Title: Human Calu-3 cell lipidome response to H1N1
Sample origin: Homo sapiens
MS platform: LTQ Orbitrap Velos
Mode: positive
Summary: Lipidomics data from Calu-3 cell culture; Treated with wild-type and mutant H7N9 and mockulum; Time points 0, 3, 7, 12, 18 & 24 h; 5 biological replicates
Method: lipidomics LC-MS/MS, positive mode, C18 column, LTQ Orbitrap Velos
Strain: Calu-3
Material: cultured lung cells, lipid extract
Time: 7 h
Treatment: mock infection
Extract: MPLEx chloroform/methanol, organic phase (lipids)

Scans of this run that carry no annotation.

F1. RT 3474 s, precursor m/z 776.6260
  120.9667;2
  125.0002;3
  164.0082;5
  184.0731;100
  185.0768;29
  186.0776;23
  187.0811;4
  635.5364;2
  733.5128;4

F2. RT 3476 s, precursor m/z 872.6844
  490.2750;77
  504.4353;43
  506.3563;24
  552.2308;25
  563.9115;90
  689.4690;33
  690.6593;26
  813.8165;100
  851.2434;55
  855.5237;41

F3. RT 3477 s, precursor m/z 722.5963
  124.9997;2
  184.0731;100
  185.0767;25
  186.0774;11

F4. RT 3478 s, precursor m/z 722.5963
  184.2044;87
  185.1269;11
  439.3998;9
  539.3591;59
  567.7571;9
  577.6664;100
  598.6719;66
  660.5642;35
  661.6528;41
  706.0820;21

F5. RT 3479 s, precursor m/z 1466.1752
  718.7308;8
  719.8052;9
  720.6475;70
  734.7269;14
  746.6592;100
  747.5763;7
  760.6985;20
  903.7612;6
  929.7090;9
  1407.3721;6

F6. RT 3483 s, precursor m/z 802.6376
  184.0821;30
  661.7056;28
  678.7437;12
  710.5474;7
  743.4808;8
  758.6824;10
  759.6273;100
  784.6459;13
  788.8462;8
  802.6388;58

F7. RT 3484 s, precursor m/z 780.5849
  364.2259;22
  597.5750;17
  656.8933;73
  668.7362;19
  721.6838;100
  747.2787;20
  749.4788;25
  751.9420;34
  762.9052;12

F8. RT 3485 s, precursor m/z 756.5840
  146.9816;23
  184.0730;100
  363.2890;15
  364.2924;23
  365.2954;16
  392.3241;15
  393.3272;11
  551.5409;28
  697.5135;78
  756.5865;28

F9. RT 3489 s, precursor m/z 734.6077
  183.9771;100
  185.0716;12
  294.2223;3
  589.6367;19
  611.5672;46

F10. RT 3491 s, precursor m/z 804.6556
  119.0857;3
  121.1013;2
  184.0730;100
  185.0770;5
  186.0776;3
  294.3143;3
  387.2893;12
  392.2941;2
  413.3051;11
  418.3080;3

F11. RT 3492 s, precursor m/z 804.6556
  183.9996;53
  392.3549;100
  413.3762;39
  418.3839;52
  446.4472;30
  490.5296;12
  706.5195;16
  745.5685;46
  783.3445;18
  786.7256;76

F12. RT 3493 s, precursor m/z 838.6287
  184.0120;33
  542.3746;4
  554.3322;7
  653.6583;5
  654.5515;6
  655.6592;18
  778.8674;28
  779.6893;100
  780.7395;5
  829.6970;6

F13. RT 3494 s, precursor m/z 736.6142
  124.9999;2
  146.9818;4
  184.0732;100
  185.0768;22
  186.0775;8
  266.2842;7
  294.3157;14

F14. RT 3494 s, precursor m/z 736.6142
  184.0898;14
  266.2339;16
  294.3033;33
  448.4216;4
  572.5236;5
  589.7548;21
  590.6198;91
  591.7701;7
  611.5849;39
  612.6942;100

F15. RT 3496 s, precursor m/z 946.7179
  492.3983;16
  604.7412;29
  622.6840;12
  760.6254;8
  827.7008;8
  886.7296;14
  887.7275;16
  888.8134;14
  928.8610;100
  929.7736;15

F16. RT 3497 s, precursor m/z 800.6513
  184.0267;100
  185.0388;19
  186.1070;5
  414.3541;4
  507.4241;7
  615.6609;3
  659.6565;22
  677.7651;14
  741.6066;5
  757.5751;82

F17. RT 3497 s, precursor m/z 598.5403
  175.0813;12
  231.1353;30
  263.2694;31
  370.3786;12
  485.3443;19
  523.5436;26
  535.8476;100
  544.7693;74
  580.5259;8
  582.9911;28

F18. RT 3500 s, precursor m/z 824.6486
  183.9802;100
  184.9951;24
  185.9429;10
  639.7040;4
  641.5720;3
  681.6766;5
  682.8175;9
  683.6466;65
  765.5957;10

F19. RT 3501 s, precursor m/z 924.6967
  362.3271;37
  491.4965;71
  493.8202;41
  784.4185;100
  789.6161;32
  801.6979;54
  836.3658;34
  864.9246;91
  865.7993;85
  892.6248;91

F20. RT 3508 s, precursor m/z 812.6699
  184.0443;16
  497.4450;3
  627.9567;3
  629.4968;4
  632.5895;6
  666.8206;3
  689.7045;6
  752.6963;13
  753.6158;100
  769.4773;3

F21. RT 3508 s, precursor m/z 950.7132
  453.5053;54
  626.6014;42
  763.7974;50
  767.7791;50
  878.9640;44
  891.5466;49
  908.0496;49
  909.0496;50
  932.2645;41
  933.6039;100

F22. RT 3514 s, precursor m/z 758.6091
  184.0002;100
  283.2875;3
  502.4679;4
  504.3423;13
  518.4257;4
  634.5305;4
  635.5515;19
  699.6178;27
  741.5157;3
  749.2703;4

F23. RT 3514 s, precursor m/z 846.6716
  184.0591;21
  464.4523;12
  465.5078;6
  639.8558;9
  663.4846;8
  705.7010;18
  748.5245;5
  786.6332;17
  787.6926;100
  828.8239;6

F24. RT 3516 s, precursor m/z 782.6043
  502.3874;4
  590.6415;4
  599.7801;7
  602.6340;51
  604.4324;5
  620.7023;6
  684.6130;4
  723.6376;100
  759.5570;4
  761.2120;7

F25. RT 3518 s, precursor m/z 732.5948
  183.9742;100
  327.2671;11
  452.4740;7
  464.5082;5
  585.6783;8
  587.7482;10
  607.8105;14
  608.6428;12
  630.9035;4
  632.6678;10

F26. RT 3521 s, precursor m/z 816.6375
  184.0193;100
  185.0024;28
  185.9998;11
  505.3286;3
  551.4092;2
  718.6442;4
  757.6063;22
  773.1520;2
  773.7667;2

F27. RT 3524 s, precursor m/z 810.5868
  124.9998;2
  146.9818;25
  184.0731;100
  605.5504;11
  627.5314;19
  751.5237;6
  810.5981;2

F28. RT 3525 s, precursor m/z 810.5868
  618.6602;5
  627.5896;18
  628.7275;8
  629.7119;22
  630.6774;46
  631.6827;4
  632.6975;8
  647.7633;4
  648.6265;23
  751.5768;100

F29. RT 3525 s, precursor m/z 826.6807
  184.0503;46
  185.0452;6
  505.2862;5
  641.7086;70
  643.5927;9
  685.7179;11
  767.6049;100
  768.5250;7
  783.6885;6
  808.7372;10

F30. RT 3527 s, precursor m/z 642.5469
  148.0978;16
  149.0887;15
  278.2587;38
  310.3047;24
  347.2810;22
  396.4303;58
  528.3483;49
  569.6669;32
  634.0431;100
  638.5024;46

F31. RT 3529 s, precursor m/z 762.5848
  183.9766;100
  185.0586;16
  186.0028;5
  577.5358;11
  621.7129;7

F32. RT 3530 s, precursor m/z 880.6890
  229.1433;5
  570.5696;6
  695.5278;4
  697.3389;20
  764.5150;5
  782.5792;4
  820.6116;17
  821.7657;100
  845.0122;6
  863.4872;6

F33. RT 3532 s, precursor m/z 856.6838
  184.0915;100
  392.2741;20
  518.9393;35
  653.7134;17
  673.7562;35
  700.3461;28
  758.5635;28
  795.6414;21
  797.6781;22
  838.8911;25

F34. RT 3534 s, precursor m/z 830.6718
  184.0600;100
  369.3504;15
  449.1843;11
  490.2757;14
  558.4579;12
  645.7742;12
  647.6448;31
  771.7131;38
  787.7346;12
  812.8296;13

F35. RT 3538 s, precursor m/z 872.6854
  184.0503;19
  464.4712;18
  490.5184;13
  504.2483;8
  563.7006;11
  687.6962;17
  689.6689;12
  812.7600;21
  813.6312;100
  854.7273;8

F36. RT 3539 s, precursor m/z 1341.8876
  633.5771;21
  810.6594;17
  863.3241;37
  1012.1057;18
  1020.7443;30
  1120.8245;28
  1211.4083;21
  1282.0470;65
  1322.9781;21
  1324.0469;100

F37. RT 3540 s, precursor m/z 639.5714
  283.2638;34
  284.3043;26
  295.3454;2
  307.2800;24
  311.2788;39
  312.2997;40
  313.1936;2
  380.4706;2
  621.7099;6
  639.5769;100

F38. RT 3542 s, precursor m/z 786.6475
  184.0887;100
  463.2372;5
  478.4116;4
  491.3752;6
  503.4407;7
  606.7139;5
  647.2534;7
  662.5674;15
  726.6294;5
  756.4913;5

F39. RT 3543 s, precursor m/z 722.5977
  124.9997;5
  184.0730;100
  185.0766;26
  186.0773;10

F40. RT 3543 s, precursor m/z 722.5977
  183.9959;100
  185.0051;29
  186.0341;11
  599.6675;3
  679.5963;5
  705.4669;10

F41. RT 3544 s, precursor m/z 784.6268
  183.9640;69
  309.3660;3
  544.3948;4
  601.6747;7
  604.6177;12
  622.7076;10
  724.7484;8
  725.5770;100
  741.6517;4
  766.9165;4

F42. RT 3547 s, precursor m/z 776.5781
  184.0660;49
  186.0118;7
  392.3500;6
  414.3631;14
  511.5037;6
  591.6562;42
  635.6034;15
  636.4198;10
  733.5972;100
  758.5992;15

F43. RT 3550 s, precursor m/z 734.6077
  184.0176;100
  423.5064;5
  496.5860;2
  551.6033;2
  611.5590;20
  674.0118;3
  698.7424;12
  707.4653;6

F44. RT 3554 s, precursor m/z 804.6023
  120.9661;3
  164.0080;6
  184.0730;100
  185.0766;17
  186.0774;5
  322.3464;8
  385.2732;32
  420.3238;8
  663.5618;4
  761.5427;4

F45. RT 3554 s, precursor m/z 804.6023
  184.0836;9
  185.1068;2
  385.3058;18
  420.3530;100
  663.7856;3
  681.6700;4
  706.5823;4
  760.6423;3
  761.7126;18
  786.6029;20

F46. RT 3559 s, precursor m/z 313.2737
  83.0621;7
  95.0723;10
  123.0673;9
  125.1122;3
  137.0362;9
  139.1028;3
  221.2344;6
  239.1866;61
  257.2317;59
  313.2717;100

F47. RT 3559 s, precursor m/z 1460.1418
  339.3163;12
  364.2984;6
  367.2987;9
  392.2928;23
  589.5890;18
  712.7141;3
  730.5957;100
  952.9816;3
  980.8987;27
  1319.3173;2

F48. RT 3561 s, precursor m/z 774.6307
  184.0305;100
  185.1446;17
  186.1099;4
  512.7220;3
  533.5432;4
  650.6666;5
  731.7385;8
  749.2612;3
  756.8843;7

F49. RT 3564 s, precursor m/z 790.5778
  183.9974;100
  185.0178;19
  186.1424;8
  605.6920;24
  649.5533;3
  692.6776;3
  731.6552;9
  747.5615;7
  773.7471;2

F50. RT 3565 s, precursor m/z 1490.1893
  619.7410;28
  718.7477;34
  720.7451;27
  744.7458;61
  746.6013;100
  760.7340;42
  770.7399;14
  772.7339;42
  798.7834;17
  1431.4001;18

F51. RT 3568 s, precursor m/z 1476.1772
  605.6926;89
  683.6055;17
  697.6760;19
  706.9602;17
  730.6792;27
  732.6077;49
  744.7361;25
  746.6035;100
  758.6801;26
  997.0175;42

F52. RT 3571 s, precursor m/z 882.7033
  184.0807;29
  304.9937;21
  464.3922;23
  478.4478;100
  492.5419;27
  577.6987;22
  699.5659;22
  822.6113;60
  823.7014;59
  864.5691;17

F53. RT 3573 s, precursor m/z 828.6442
  184.0251;100
  184.8158;3
  517.3579;3
  643.6891;11
  687.7091;7
  769.6737;8
  785.7571;23

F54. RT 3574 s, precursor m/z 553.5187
  125.1505;4
  215.1268;5
  397.0630;4
  450.3471;4
  495.3586;37
  496.3815;34
  497.3318;100
  511.0978;4
  547.2557;4
  548.2847;10

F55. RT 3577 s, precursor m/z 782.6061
  146.9816;91
  184.0730;100
  390.3076;7
  391.3134;5
  577.5585;44
  599.4741;7
  599.5488;17
  641.5876;7
  723.5291;74
  782.6057;6

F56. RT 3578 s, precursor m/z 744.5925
  184.0562;100
  406.3516;3
  504.5241;2
  603.8362;3
  683.6450;12
  684.6478;62
  685.5807;26
  687.3239;2
  702.0643;2

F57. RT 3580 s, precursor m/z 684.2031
  149.0448;28
  221.0842;36
  225.0426;29
  239.0948;19
  285.0095;21
  299.0614;17
  341.0176;53
  355.0700;58
  359.0282;100
  429.0883;36

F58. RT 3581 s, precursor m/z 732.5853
  184.0732;100
  339.2893;18
  340.2927;29
  341.2959;17
  367.3207;2
  368.3237;5
  369.3269;3
  392.2917;3
  393.2958;4
  591.5714;6

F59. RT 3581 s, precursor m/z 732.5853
  184.0366;25
  339.2752;9
  340.3020;14
  341.3115;14
  365.2842;12
  392.2939;47
  393.3296;77
  394.3226;42
  591.6494;100
  714.6541;24

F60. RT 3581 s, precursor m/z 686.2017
  149.0448;59
  221.0843;59
  225.0427;49
  341.0174;49
  343.0156;52
  355.0700;47
  357.0678;53
  359.0282;91
  360.0286;53
  361.0262;100

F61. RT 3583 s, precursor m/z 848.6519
  184.0017;86
  490.4255;3
  538.6241;3
  665.5951;9
  788.1073;7
  788.7087;11
  789.6218;100
  790.5645;9
  830.7209;5
  832.5781;4

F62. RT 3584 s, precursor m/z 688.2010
  149.0448;43
  221.0842;35
  225.0430;30
  343.0155;56
  357.0677;60
  359.0306;37
  360.0289;34
  361.0265;100
  362.0265;43
  363.0237;41

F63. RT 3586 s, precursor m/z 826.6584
  184.0266;100
  185.0183;26
  186.0890;10
  641.6812;4
  767.7104;12

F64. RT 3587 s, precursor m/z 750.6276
  184.0118;100
  185.0259;22
  185.9776;2
  604.5018;2
  625.7559;3
  626.6600;3
  707.5029;3
  750.6323;11

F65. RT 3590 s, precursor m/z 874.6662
  183.9644;100
  492.4352;13
  564.6108;6
  689.7328;6
  691.6665;5
  814.6581;10
  815.6244;21
  856.9891;4

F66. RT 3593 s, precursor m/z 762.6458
  184.0821;47
  185.0488;11
  324.6797;4
  510.4416;4
  553.4497;5
  617.0197;5
  622.7206;5
  638.6866;25
  745.2141;5
  762.6483;100

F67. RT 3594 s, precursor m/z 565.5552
  127.1684;44
  141.1693;80
  168.9666;48
  183.1712;56
  284.2637;48
  297.3590;57
  342.0565;44
  476.1658;68
  477.0519;79
  478.1298;100

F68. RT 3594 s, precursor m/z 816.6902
  124.9998;7
  184.0730;100
  185.0767;25
  186.0774;13

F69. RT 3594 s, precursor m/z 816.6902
  183.9890;100
  185.0479;22
  186.0757;10
  631.6059;3
  718.6980;5
  757.0226;3
  757.6915;15
  759.5974;6
  773.6696;7
  798.8621;11

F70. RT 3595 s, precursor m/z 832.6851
  184.0617;46
  185.0815;10
  418.3904;8
  446.4993;40
  691.7537;21
  773.6080;100
  774.6156;7
  791.2095;8
  803.4938;14
  814.8011;11

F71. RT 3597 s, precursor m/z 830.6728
  184.0282;100
  383.1600;12
  492.4955;25
  644.8711;10
  645.6516;9
  689.8269;10
  771.7312;13
  786.6969;9
  787.7676;12
  801.3224;12

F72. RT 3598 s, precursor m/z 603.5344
  247.2956;7
  265.2671;30
  321.3055;8
  322.2946;3
  339.2454;10
  529.5672;14
  530.6174;4
  547.6972;3
  585.6809;5
  603.5410;100

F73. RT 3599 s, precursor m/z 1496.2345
  746.6755;7
  747.7062;9
  748.6855;100
  749.6523;12
  750.7689;3
  762.6793;19
  931.7600;7
  1437.3530;3

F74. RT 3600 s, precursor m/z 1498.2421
  748.6470;85
  749.6431;100
  750.6342;19
  762.6765;14
  763.6886;16
  764.7449;3
  931.7382;6
  932.6973;10
  1438.2968;6
  1439.2430;2

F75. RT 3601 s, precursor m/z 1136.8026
  388.0757;34
  548.4835;34
  568.1978;40
  572.0078;38
  590.8524;29
  849.6766;38
  1043.8109;41
  1065.5905;42
  1086.4612;38
  1119.0092;100

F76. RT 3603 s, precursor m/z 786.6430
  184.0779;100
  492.5352;10
  640.3989;12
  645.6312;6
  655.2502;18
  662.3890;6
  663.9351;12
  727.6396;63
  729.0359;9
  768.8213;11

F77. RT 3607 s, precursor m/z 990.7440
  390.1152;35
  425.0917;19
  426.0611;100
  535.2817;17
  591.4419;19
  623.5491;18
  635.4547;20
  808.8979;19
  931.8481;32
  973.0295;67

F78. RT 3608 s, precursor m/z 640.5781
  283.2875;98
  284.2096;71
  285.2605;46
  307.7137;17
  311.3047;63
  312.2581;100
  340.3838;18
  611.0096;31
  622.6807;90
  632.2078;18

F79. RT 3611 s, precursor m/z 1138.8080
  403.3130;36
  574.0312;48
  763.7844;55
  826.7471;44
  856.8817;93
  992.8212;43
  1077.9420;30
  1079.7158;100
  1102.9034;30
  1120.6693;40

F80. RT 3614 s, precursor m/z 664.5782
  309.3315;35
  311.2825;48
  312.3904;2
  552.4457;11
  607.3354;6
  608.5190;100
  609.3087;3
  629.5620;2
  646.5020;8
  647.5551;7

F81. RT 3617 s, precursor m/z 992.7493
  388.0197;13
  389.1570;24
  390.1334;15
  427.9072;16
  809.1295;21
  809.7299;33
  933.5345;100
  934.7498;10
  945.2766;18
  974.5004;13

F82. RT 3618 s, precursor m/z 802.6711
  184.0636;100
  185.0073;34
  442.3277;12
  463.1814;7
  661.7463;9
  704.6537;4
  742.5084;8
  759.6807;14
  760.5082;5
  797.1562;5

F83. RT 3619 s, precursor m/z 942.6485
  316.7688;67
  566.3896;100
  600.8565;42
  656.1995;57
  756.2000;78
  781.6617;70
  818.6403;20
  860.7383;56
  883.4790;73
  924.5209;25

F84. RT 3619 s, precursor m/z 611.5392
  225.1495;11
  281.3049;20
  287.2598;19
  289.2941;10
  295.2684;17
  313.2438;11
  351.1998;9
  369.2914;21
  371.3507;11
  611.5425;100

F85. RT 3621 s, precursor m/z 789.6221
  184.0332;100
  185.1772;44
  463.4454;6
  484.5508;7
  505.3931;7
  545.4474;13
  665.8822;6
  691.4625;8
  729.4558;8
  771.7245;8

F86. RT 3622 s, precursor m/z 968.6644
  262.0392;30
  404.0403;16
  463.9527;21
  626.7587;35
  629.2966;19
  630.7001;15
  644.6268;100
  752.9757;20
  940.5624;16
  959.0616;16

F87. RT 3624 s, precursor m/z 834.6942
  184.1237;4
  536.4553;5
  651.5273;49
  689.7611;3
  736.7111;4
  747.5164;5
  775.6104;100
  776.6747;15
  804.8535;8
  816.6187;8

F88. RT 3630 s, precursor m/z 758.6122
  184.0578;100
  589.8530;15
  617.9855;10
  634.5491;28
  635.7324;58
  639.5914;8
  697.3284;10
  714.8861;14
  732.5508;9
  750.6128;27

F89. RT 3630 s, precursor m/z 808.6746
  242.2809;8
  279.1065;14
  492.5172;8
  569.3088;11
  616.7684;15
  626.6780;12
  628.6821;100
  630.6764;8
  694.4358;7
  749.6696;52

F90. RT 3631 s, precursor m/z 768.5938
  184.1012;47
  348.2966;12
  483.1240;3
  504.3710;4
  585.6916;3
  644.7784;4
  670.5352;11
  709.6155;100
  725.5039;3
  744.9690;3

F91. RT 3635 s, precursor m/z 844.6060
  721.6949;3
  732.3666;5
  785.5889;26
  787.5431;12
  788.4032;100
  789.3179;3
  826.7167;2

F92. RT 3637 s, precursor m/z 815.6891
  184.0288;100
  184.9881;27
  186.0460;9
  717.6920;2
  756.6495;5
  797.8120;29

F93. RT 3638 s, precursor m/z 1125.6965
  843.4735;6
  899.6229;31
  955.5637;81
  1011.6382;100
  1012.6378;11
  1022.5902;6
  1067.6860;39
  1068.5597;6
  1089.9196;5
  1108.0135;14

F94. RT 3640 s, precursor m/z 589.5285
  149.1882;92
  217.1730;28
  273.2808;100
  295.2403;22
  420.4472;22
  463.5171;23
  503.4550;33
  533.3261;59
  543.6519;37
  572.8659;42

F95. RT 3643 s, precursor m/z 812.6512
  184.0825;57
  517.4238;7
  556.3643;8
  629.5554;40
  668.9430;7
  688.4219;13
  753.7155;100
  755.8937;8
  784.1724;7
  794.7974;12

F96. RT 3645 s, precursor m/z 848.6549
  184.0035;81
  492.4285;13
  641.8059;10
  665.5831;11
  725.6768;5
  750.6729;8
  788.5090;13
  789.6970;100
  805.7936;11
  839.3966;7

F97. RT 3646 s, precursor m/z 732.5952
  184.0072;9
  266.2606;4
  292.7625;4
  591.7417;4
  608.6730;4
  620.3889;3
  635.5693;4
  675.3220;8
  676.2546;100
  677.3741;5

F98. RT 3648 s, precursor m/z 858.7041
  184.0253;100
  520.3550;15
  546.3145;22
  565.5330;14
  591.6530;26
  675.7335;28
  716.5594;15
  782.8582;13
  799.5210;59
  816.5089;15

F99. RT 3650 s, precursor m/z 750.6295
  183.9740;100
  184.9941;29
  186.0131;11

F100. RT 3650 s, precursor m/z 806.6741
  433.4227;3
  437.1217;5
  572.6340;3
  589.5497;4
  626.6833;100
  628.8293;12
  644.8398;21
  747.6403;4
  798.6609;3
  806.6708;27

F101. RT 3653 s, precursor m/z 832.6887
  184.0768;45
  387.2733;14
  446.4255;100
  472.3962;82
  474.4879;71
  632.6811;11
  773.6138;65
  803.2871;16
  814.7059;63
  823.5601;17

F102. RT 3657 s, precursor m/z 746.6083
  184.0048;100
  605.7729;3
  686.4238;4

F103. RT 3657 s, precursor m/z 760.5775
  184.1064;100
  196.1688;4
  294.2787;4
  296.7277;3
  567.6953;5
  637.7938;7
  664.1212;4
  713.7521;4
  743.7190;12
  751.7922;4

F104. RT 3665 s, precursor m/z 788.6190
  184.1031;100
  184.9784;20
  198.2309;29
  322.2388;12
  492.3745;11
  503.3515;19
  504.5629;21
  642.6783;13
  664.8507;28
  690.7623;17

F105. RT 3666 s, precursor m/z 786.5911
  184.0434;100
  503.2993;3
  504.6940;5
  520.2693;3
  522.5582;3
  531.3674;7
  534.4277;3
  727.7515;53
  757.8911;6
  780.4110;5

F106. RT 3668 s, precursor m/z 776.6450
  184.0407;100
  185.0192;30
  186.0959;12
  591.5807;4
  635.7352;3

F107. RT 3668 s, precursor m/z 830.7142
  183.9848;100
  446.4192;6
  492.4036;8
  645.6661;32
  668.7119;80
  689.7111;24
  732.7505;5
  771.6735;7
  787.6323;35
  812.8651;19

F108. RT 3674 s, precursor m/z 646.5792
  264.3121;6
  282.3261;3
  320.2156;2
  424.4324;4
  616.6733;20
  628.6284;100

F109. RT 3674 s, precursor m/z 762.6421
  184.0582;100
  185.9138;7
  294.2538;19
  322.3929;11
  448.3428;7
  617.7249;17
  638.5873;27
  639.7275;39
  664.7106;10
  745.4255;7

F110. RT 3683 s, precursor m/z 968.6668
  532.4927;14
  630.3341;22
  765.4113;18
  908.5187;100
  909.3374;14
  911.7001;13
  921.1368;18
  949.9427;74
  950.7056;79
  951.5150;13

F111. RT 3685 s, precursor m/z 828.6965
  183.9792;100
  184.9712;10
  185.9718;5
  643.6642;9
  685.7264;5
  687.0186;12
  687.7180;61
  769.6505;6
  785.6082;13
  810.8145;11

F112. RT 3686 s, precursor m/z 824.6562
  183.9962;100
  538.4324;2
  683.6233;37
  765.7090;11

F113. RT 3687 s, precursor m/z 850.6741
  183.9893;93
  564.5711;3
  709.6539;100
  791.6492;6

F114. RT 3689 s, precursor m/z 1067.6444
  112.1342;7
  362.9638;7
  390.0359;31
  476.1172;7
  502.0889;7
  787.3356;18
  843.3942;72
  899.4563;100
  955.5186;97
  1011.5823;16

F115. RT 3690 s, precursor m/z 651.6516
  283.2328;4
  297.3121;15
  311.3805;9
  386.4666;3
  593.7262;80
  621.7143;11
  622.6876;4
  633.7136;100
  634.3898;3
  635.3326;4

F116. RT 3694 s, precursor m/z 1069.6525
  956.6223;3
  957.6030;14
  1012.6703;14
  1013.6628;100
  1014.6885;2

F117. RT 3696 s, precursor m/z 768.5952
  184.0600;7
  650.0953;3
  658.6829;11
  670.6554;8
  708.5580;3
  709.6550;100
  711.7946;12
  732.7385;8

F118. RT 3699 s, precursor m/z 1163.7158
  659.8843;20
  677.7660;35
  790.5544;52
  797.7917;23
  859.6636;21
  880.5411;18
  1033.6696;18
  1105.0936;25
  1145.6969;100
  1146.6846;19
